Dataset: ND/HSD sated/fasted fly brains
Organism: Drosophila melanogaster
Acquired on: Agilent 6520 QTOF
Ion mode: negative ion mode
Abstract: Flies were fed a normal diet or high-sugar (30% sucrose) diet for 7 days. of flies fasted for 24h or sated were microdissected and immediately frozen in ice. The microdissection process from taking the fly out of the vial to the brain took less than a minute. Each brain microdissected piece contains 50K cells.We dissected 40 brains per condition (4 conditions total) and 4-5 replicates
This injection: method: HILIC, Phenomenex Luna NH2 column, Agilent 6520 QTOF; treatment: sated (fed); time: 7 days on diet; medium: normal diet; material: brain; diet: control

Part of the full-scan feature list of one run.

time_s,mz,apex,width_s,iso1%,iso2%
191,176.983,1.1e3,17,-,-
192,653.459,9.4e2,16,36,-
193,527.306,8.5e2,7,-,-
193,233.044,8.4e2,26,-,-
193,653.466,8.0e2,9,-,-
194,603.449,1.3e3,12,45,-
194,258.921,1.3e3,46,-,-
194,326.109,7.5e2,25,-,-
195,677.525,1.3e3,9,29,-
195,281.036,8.6e2,10,-,-
196,494.364,1.1e3,4,-,-
197,302.065,1.1e3,18,-,-
197,704.550,8.0e2,8,-,-
198,114.926,8.0e2,18,-,-
198,138.939,8.0e2,51,-,-
199,176.929,8.7e2,35,-,-
200,112.985,7.8e2,15,-,-
200,205.161,7.3e2,14,-,-
202,673.499,7.8e2,12,-,-
203,649.491,8.5e2,13,-,-
203,506.325,7.8e2,11,-,-
204,816.567,8.9e2,53,-,-
204,451.323,8.6e2,11,-,-
204,205.159,7.4e2,41,-,-
205,243.061,1.7e3,27,-,-
206,465.337,9.8e2,13,-,-
206,836.423,8.0e2,7,-,-
206,254.905,7.7e2,43,-,-
207,156.948,1.2e3,16,-,-
207,502.289,1.0e3,10,-,-
207,776.535,8.7e2,14,-,-
208,247.047,1.3e3,20,-,-
208,270.880,1.3e3,57,-,-
208,281.033,1.2e3,19,-,-
208,233.044,7.8e2,5,-,-
208,794.504,7.0e2,15,-,-
209,536.247,1.1e3,14,-,-
209,285.044,8.8e2,44,-,-
209,560.297,7.7e2,12,-,-
210,770.511,2.1e3,11,49,-
210,767.521,1.9e3,12,-,-
211,482.309,1.0e3,8,-,-
211,958.970,7.6e2,91,-,-
211,955.577,7.0e2,11,-,-
212,212.076,7.2e2,13,-,-
213,247.044,1.3e3,24,-,-
213,552.226,1.0e3,14,29,-
213,282.257,7.3e2,10,-,-
214,534.238,1.4e3,14,-,-
214,768.534,1.2e3,9,-,-
214,516.248,9.2e2,17,-,-
214,576.246,8.5e2,9,-,-
214,669.285,8.2e2,13,-,-
214,438.297,8.0e2,8,-,-
215,356.134,1.6e3,47,-,-
215,176.981,1.1e3,20,-,-
215,285.048,1.0e3,12,-,-
215,700.530,7.4e2,29,-,-
215,242.078,7.3e2,10,-,-
216,731.574,1.9e3,21,-,-
216,464.277,1.3e3,9,-,-
216,514.234,1.2e3,13,-,-
216,277.215,1.2e3,9,-,-
216,235.182,9.8e2,22,-,-
216,550.218,8.2e2,16,-,-
216,392.111,7.8e2,28,-,-
217,732.587,2.2e3,12,43,-
217,281.031,1.0e3,11,-,-
217,277.218,1.0e3,8,-,-
218,285.099,2.0e3,120,-,-
218,472.243,1.9e3,14,-,-
218,349.242,1.6e3,12,-,-
218,365.235,1.4e3,11,-,-
218,409.265,1.3e3,12,-,-
218,196.038,1.2e3,17,-,-
218,747.551,9.1e2,7,-,-
218,292.888,8.9e2,4,-,-
218,488.214,7.9e2,6,-,-
218,496.245,7.8e2,13,-,-
218,280.981,7.4e2,8,-,-
219,210.921,1.1e3,18,-,-
219,121.030,8.9e2,34,-,-
220,654.299,1.7e3,10,28,-
220,820.394,1.6e3,12,65,24
221,253.216,2.5e3,13,21,-
223,729.351,1.5e3,13,55,-
223,483.299,1.4e3,19,44,-
223,424.241,1.4e3,19,-,-
223,270.878,1.1e3,8,-,-
224,479.482,1.9e3,15,37,-
224,705.559,1.2e3,16,-,-
224,527.327,8.9e2,17,-,-
225,737.221,9.7e2,11,55,-
225,150.933,7.6e2,7,-,-
226,396.252,1.1e3,8,-,-
226,177.040,8.7e2,46,-,-
226,233.044,8.2e2,29,-,-
227,426.259,8.6e2,16,-,-
227,235.179,7.6e2,9,-,-
227,971.574,7.4e2,9,50,-
228,143.107,1.8e3,113,-,-
228,493.463,1.3e3,16,49,-
228,569.265,9.0e2,10,-,-
230,437.434,2.1e3,15,37,-
230,481.304,1.1e3,9,-,-
230,475.353,9.4e2,13,-,-
231,775.541,1.9e3,18,40,-
231,469.282,1.6e3,14,30,-
231,242.078,1.4e3,27,-,-
231,793.502,9.9e2,15,-,-
232,194.938,1.7e3,103,-,-
232,479.476,1.3e3,12,-,-
232,193.057,9.4e2,12,-,-
232,176.929,8.9e2,52,-,-
232,199.169,8.6e2,29,-,-
232,150.936,7.6e2,40,-,-
232,1034.991,7.5e2,42,-,-
233,438.441,7.3e2,8,-,-
234,467.144,1.2e3,15,-,-
234,513.309,8.7e2,15,-,-
234,324.193,6.9e2,11,-,-
235,411.241,2.2e3,16,25,-
235,368.977,1.4e3,13,-,-
235,292.890,1.1e3,30,-,-
236,411.387,1.5e3,13,-,-
236,469.288,1.4e3,8,-,-
237,464.268,1.9e3,15,-,-
237,421.403,1.3e3,20,-,-
237,455.267,1.2e3,14,-,-
238,718.501,1.2e3,6,-,-
238,247.048,9.5e2,11,-,-
238,466.318,9.0e2,10,-,-
238,452.446,7.3e2,6,-,-
239,465.432,1.7e3,13,-,-
239,691.974,9.2e2,109,-,-
239,349.204,9.2e2,10,-,-
239,756.589,8.0e2,37,-,-
241,441.254,1.5e3,17,-,-
241,235.181,1.0e3,31,-,-
241,488.295,7.9e2,11,-,-
242,210.920,1.4e3,24,-,-
242,382.376,1.3e3,16,-,-
242,342.203,1.1e3,13,-,-
242,417.211,8.7e2,10,-,-
243,417.206,7.0e2,14,-,-
244,689.550,1.1e3,37,-,-
244,591.144,7.2e2,12,41,-
245,383.354,2.3e3,15,-,-
245,515.164,1.0e3,15,-,-
245,216.035,8.7e2,10,-,-
245,192.901,7.5e2,12,-,-
246,233.046,8.3e2,22,-,-
246,212.074,7.3e2,33,-,-
247,391.213,9.1e2,17,-,-
248,270.878,1.1e3,33,-,-
248,268.149,8.1e2,16,-,-
248,114.925,7.2e2,62,-,-
248,281.253,7.0e2,5,-,-
249,465.309,8.7e2,10,-,-
249,319.230,7.1e2,16,-,-
250,321.207,1.0e3,10,-,-
250,403.334,8.8e2,15,-,-
250,397.228,8.8e2,4,-,-
250,253.019,7.4e2,50,-,-
251,251.137,1.5e3,10,-,-
251,463.345,1.1e3,15,-,-
251,577.129,1.0e3,22,-,-
252,425.363,9.1e2,14,-,-
253,717.519,1.5e3,6,-,-
253,718.532,7.5e2,17,-,-
253,365.179,7.1e2,13,-,-
254,247.044,1.3e3,14,-,-
254,270.882,9.5e2,6,-,-
255,258.920,1.5e3,43,-,-
255,409.376,1.2e3,16,-,-
255,337.195,1.2e3,5,-,-
255,307.190,1.1e3,12,-,-
256,365.341,1.7e3,17,37,-
256,563.111,1.3e3,18,-,-
256,121.029,1.2e3,39,-,-
256,432.279,9.5e2,17,-,-
256,305.213,9.2e2,18,-,-
257,409.371,1.3e3,8,44,-
257,134.972,7.4e2,92,-,-
258,217.029,2.3e3,70,-,-
258,251.134,1.8e3,17,-,-
258,328.183,1.4e3,9,-,-
258,816.577,7.7e2,24,-,-
258,369.125,7.3e2,10,-,-
259,184.017,1.2e3,29,-,-
259,450.267,9.0e2,17,-,-
259,197.025,7.2e2,22,-,-
260,717.527,1.4e3,38,-,-
260,397.333,8.5e2,13,-,-
262,285.046,1.2e3,51,-,-
262,241.071,8.1e2,19,-,-
263,210.918,1.4e3,6,-,-
263,435.312,1.1e3,18,-,-
263,254.955,7.0e2,11,-,-
264,337.190,1.3e3,12,-,-
265,341.109,2.4e3,13,18,-
265,156.947,1.2e3,77,-,-
265,476.273,1.0e3,18,-,-
265,177.040,7.8e2,42,-,-
266,254.902,7.1e2,10,-,-
267,472.120,1.9e3,16,-,-
267,337.184,1.3e3,9,-,-
267,473.116,1.2e3,14,-,-
267,291.200,1.1e3,8,27,-
267,254.906,8.0e2,24,-,-
268,309.168,9.5e2,7,-,-
268,113.023,7.0e2,27,-,-
269,337.311,1.5e3,17,-,-
269,233.045,8.0e2,17,-,-
269,326.312,7.6e2,19,-,-
270,276.170,1.4e3,14,-,-
270,341.195,8.5e2,7,-,-
271,323.169,2.4e3,14,21,-
271,247.044,1.6e3,15,-,-
271,291.198,1.4e3,16,-,-
271,381.347,9.9e2,6,-,-
271,549.094,7.4e2,21,-,-
272,277.181,1.6e3,18,-,-
272,368.357,1.3e3,14,-,-
272,449.130,1.2e3,27,37,-
273,818.576,8.3e2,41,44,45
273,120.036,8.1e2,7,-,-
273,303.197,7.9e2,12,-,-
274,286.910,7.3e2,21,-,-
276,702.542,9.0e2,49,-,-
276,199.168,7.4e2,49,-,-
276,352.855,7.1e2,21,-,-
277,336.897,1.7e3,72,-,-
277,270.881,1.1e3,21,-,-
277,120.039,7.4e2,10,-,-
277,549.317,7.3e2,7,-,-
277,1042.043,7.2e2,30,-,-
278,478.295,7.1e2,30,-,-
279,1030.013,1.1e3,88,-,-
279,745.542,8.7e2,13,-,-
279,340.203,8.0e2,16,-,-
281,309.279,2.4e3,21,30,-
281,309.155,1.9e3,25,-,-
281,283.139,1.4e3,12,-,-
282,247.047,1.6e3,18,-,-
282,286.913,1.1e3,8,-,-
282,361.005,1.0e3,23,-,-
282,199.170,8.1e2,10,-,-
283,315.139,1.2e3,18,-,-
283,463.331,8.2e2,17,-,-
283,310.155,6.9e2,21,-,-
284,298.284,1.0e3,12,-,-
285,235.179,9.2e2,30,-,-
286,285.093,1.5e3,8,-,-
287,367.243,1.3e3,18,-,-
288,323.252,1.1e3,13,-,-
288,401.233,1.0e3,17,38,-
288,307.263,8.4e2,19,-,-
288,463.324,6.9e2,18,-,-
289,376.217,2.5e3,19,-,-
289,209.083,2.3e3,20,-,-
289,208.934,2.0e3,49,-,-
289,509.347,7.3e2,16,-,-
291,210.919,1.5e3,7,-,-
291,457.230,1.3e3,17,-,-
291,233.043,1.3e3,22,-,-
291,286.914,9.7e2,10,-,-
292,381.246,2.3e3,20,19,-
292,286.274,1.0e3,8,-,-
293,295.263,9.4e2,17,-,-
294,322.215,7.1e2,9,-,-
295,447.132,9.0e2,19,-,-
296,295.138,1.5e3,19,23,-
296,249.030,8.3e2,10,-,-
297,435.085,7.5e2,17,-,-
298,258.923,1.3e3,12,-,-
299,378.235,1.5e3,16,-,-
299,363.247,1.1e3,14,-,-
299,247.049,9.6e2,5,-,-
300,311.292,1.3e3,10,-,-
300,271.237,9.9e2,7,-,-
301,176.045,2.1e3,370,-,-
301,883.527,1.6e3,26,44,-
302,899.498,7.3e2,31,-,-
303,367.359,7.9e2,4,-,-
304,353.219,1.0e3,7,-,-
304,805.488,7.9e2,3,-,-
305,352.223,2.4e3,21,-,-
305,375.219,2.4e3,23,-,-
305,897.487,1.4e3,29,-,-
305,342.110,8.3e2,11,-,-
305,919.487,7.6e2,31,-,-
305,958.974,7.2e2,44,-,-
306,847.544,1.8e3,24,-,-
307,373.201,1.2e3,23,-,-
307,379.083,1.1e3,29,-,-
307,939.502,7.9e2,23,68,-
308,838.547,1.3e3,30,-,-
309,941.524,8.2e2,25,49,-
309,896.480,7.2e2,23,-,-
310,337.233,1.8e3,17,-,-
310,224.053,1.6e3,9,-,-
310,846.531,8.8e2,29,-,-
310,849.555,8.6e2,25,-,-
310,285.046,8.3e2,18,-,-
311,848.550,9.1e2,11,-,-
311,898.490,8.5e2,27,-,-
312,339.209,1.4e3,14,28,-
312,376.224,8.7e2,9,-,-
313,353.215,1.6e3,15,-,-
313,741.522,7.9e2,7,-,-
314,895.474,1.2e3,27,-,-
315,845.522,1.8e3,20,-,-
315,880.504,1.4e3,30,-,-
315,848.538,7.8e2,6,-,-
316,342.114,9.8e2,40,-,-
316,810.521,8.2e2,12,-,-
316,363.090,8.1e2,13,-,-
316,350.207,7.2e2,16,-,-
317,295.224,8.3e2,37,-,-
318,877.484,1.3e3,19,-,-
318,212.071,7.0e2,22,-,-
319,235.181,9.6e2,60,-,-
319,337.226,9.3e2,6,-,-
320,349.205,2.2e3,26,24,-
320,336.897,1.1e3,17,-,-
320,297.155,1.0e3,9,-,-
320,283.415,8.5e2,10,-,-
321,843.504,1.0e3,25,-,-
321,270.884,8.5e2,11,-,-
321,819.509,7.3e2,22,-,-
321,958.972,7.2e2,31,-,-
322,297.245,1.8e3,28,30,-
322,821.525,9.5e2,20,41,-
323,810.516,1.1e3,26,23,-
323,339.204,9.7e2,4,-,-
323,177.040,8.3e2,76,-,-
325,435.082,1.3e3,10,-,-
325,285.047,8.5e2,13,-,-
325,132.937,8.1e2,10,-,-
326,193.052,1.0e3,8,-,-
326,138.939,9.2e2,13,-,-
326,292.890,8.4e2,13,-,-
327,210.924,1.3e3,10,-,-
327,251.202,6.9e2,19,-,-
328,779.471,1.7e3,30,47,-
328,230.211,7.7e2,26,-,-
329,215.033,1.2e3,30,-,-
331,239.200,1.5e3,16,-,-
331,134.974,7.7e2,29,-,-
332,345.171,1.2e3,21,-,-
334,270.880,1.0e3,30,-,-
335,781.483,7.3e2,23,44,-
336,715.512,8.3e2,26,-,-
336,453.285,8.1e2,23,-,-
337,448.137,2.2e3,30,-,-
337,258.921,2.0e3,32,-,-
338,233.044,1.1e3,7,-,-
338,712.495,8.3e2,28,-,-
340,730.571,8.5e2,29,51,-
340,177.042,8.1e2,12,-,-
340,509.292,7.4e2,6,-,-
342,621.098,2.4e3,34,40,20
342,439.270,7.4e2,18,-,-
342,717.525,7.3e2,24,-,-
347,176.042,1.4e3,8,-,-
347,449.144,8.2e2,18,-,-
348,378.089,1.3e3,65,-,-
348,120.038,9.3e2,17,-,-
348,509.287,7.0e2,24,-,-
350,282.252,7.0e2,9,-,-
351,210.921,1.7e3,105,-,-
351,712.491,7.8e2,47,-,-
352,342.111,1.7e3,70,-,-
353,194.939,1.6e3,60,-,-
353,363.091,1.2e3,87,-,-
353,212.075,7.6e2,11,-,-
354,116.072,1.8e3,40,-,-
354,729.562,1.8e3,125,-,-
354,193.054,1.5e3,248,-,-
355,226.190,1.0e3,12,-,-
355,121.029,9.4e2,43,-,-
355,288.908,8.6e2,31,-,-
356,247.044,2.0e3,56,-,-
356,286.911,1.8e3,52,-,-
356,507.272,1.3e3,40,-,-
357,235.178,8.6e2,23,-,-
357,324.190,8.5e2,10,-,-
357,253.017,7.2e2,11,-,-
359,176.982,1.1e3,33,-,-
359,299.256,7.5e2,17,-,-
360,215.032,9.9e2,14,-,-
361,261.057,9.9e2,22,-,-
362,293.177,7.4e2,18,-,-
365,120.038,8.4e2,17,-,-
366,285.046,9.5e2,45,-,-
367,730.568,9.7e2,77,-,-
368,233.044,1.3e3,78,-,-
368,229.206,1.2e3,14,-,-
368,325.183,8.3e2,25,-,-
